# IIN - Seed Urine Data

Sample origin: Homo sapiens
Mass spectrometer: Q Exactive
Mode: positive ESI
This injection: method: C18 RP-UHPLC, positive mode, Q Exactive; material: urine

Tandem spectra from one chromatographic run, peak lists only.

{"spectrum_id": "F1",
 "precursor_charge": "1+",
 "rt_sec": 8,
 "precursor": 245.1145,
 "mz": [61.040, 84.960, 98.986, 116.997, 120.080, 135.008, 144.992, 163.003, 181.013, 185.949, 203.915, 205.025, 245.116],
 "intensity": [0.22, 0.20, 0.09, 0.08, 0.06, 0.06, 0.31, 1.00, 0.15, 0.12, 0.19, 0.07, 0.07]}

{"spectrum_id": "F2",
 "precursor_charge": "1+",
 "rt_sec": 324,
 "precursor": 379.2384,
 "mz": [100.942, 105.071, 114.066, 116.127, 143.095, 145.101, 173.107, 308.807, 341.691, 357.961, 360.345, 379.239],
 "intensity": [0.03, 0.03, 0.04, 0.03, 0.04, 0.03, 0.04, 0.04, 0.03, 0.03, 0.03, 1.00]}

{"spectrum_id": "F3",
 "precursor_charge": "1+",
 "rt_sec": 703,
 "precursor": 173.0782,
 "mz": [59.061, 61.064, 85.076, 86.096, 101.115, 113.071, 130.061, 131.062, 132.081, 157.077, 173.078],
 "intensity": [0.02, 0.01, 0.01, 0.01, 0.02, 0.01, 0.01, 0.01, 0.01, 0.01, 1.00]}

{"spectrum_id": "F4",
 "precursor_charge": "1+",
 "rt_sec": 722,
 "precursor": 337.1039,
 "mz": [83.942, 84.959, 116.974, 132.969, 150.980, 151.971, 160.964, 177.978, 178.975, 243.876, 264.058, 268.870, 278.899, 286.880, 310.702, 337.104],
 "intensity": [0.02, 0.04, 0.08, 0.20, 0.04, 0.02, 0.24, 0.03, 0.28, 0.07, 0.02, 0.13, 0.02, 0.08, 0.02, 1.00]}

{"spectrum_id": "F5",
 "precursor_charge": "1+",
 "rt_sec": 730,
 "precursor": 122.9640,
 "mz": [56.965, 61.040, 70.013, 79.018, 88.023],
 "intensity": [0.35, 0.09, 0.13, 1.00, 0.66]}

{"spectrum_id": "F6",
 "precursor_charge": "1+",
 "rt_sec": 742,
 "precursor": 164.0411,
 "mz": [56.965, 61.040, 84.960, 91.964, 93.960, 98.987, 100.076, 102.970, 105.033, 113.964, 116.966, 116.997, 118.967, 119.975, 120.981, 135.008, 136.985, 138.981, 139.029, 139.982, 140.972, 141.025, 153.018, 164.041],
 "intensity": [0.05, 0.14, 0.66, 0.04, 0.05, 0.11, 0.10, 0.19, 0.06, 0.04, 0.07, 0.20, 0.09, 0.08, 0.11, 0.31, 0.04, 0.06, 0.09, 0.13, 0.09, 1.00, 0.06, 0.36]}

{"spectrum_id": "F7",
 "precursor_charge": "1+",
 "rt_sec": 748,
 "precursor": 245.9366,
 "mz": [61.040, 84.960, 90.948, 98.987, 101.986, 102.970, 116.997, 135.008, 144.992, 163.003, 168.946, 177.967, 180.975, 181.014, 185.949, 203.915, 205.024],
 "intensity": [0.16, 0.20, 0.04, 0.09, 0.06, 0.05, 0.10, 0.09, 0.29, 1.00, 0.04, 0.08, 0.06, 0.12, 0.17, 0.21, 0.06]}

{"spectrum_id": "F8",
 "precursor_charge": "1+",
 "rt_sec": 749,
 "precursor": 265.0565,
 "mz": [61.040, 84.960, 90.948, 98.987, 101.986, 116.997, 130.050, 135.007, 144.992, 149.972, 163.003, 177.967, 181.013, 191.994, 194.994, 195.977, 205.024, 210.005],
 "intensity": [0.07, 0.15, 0.04, 0.07, 0.05, 0.08, 0.06, 0.06, 0.34, 0.05, 1.00, 0.27, 0.11, 0.04, 0.05, 0.09, 0.13, 0.15]}
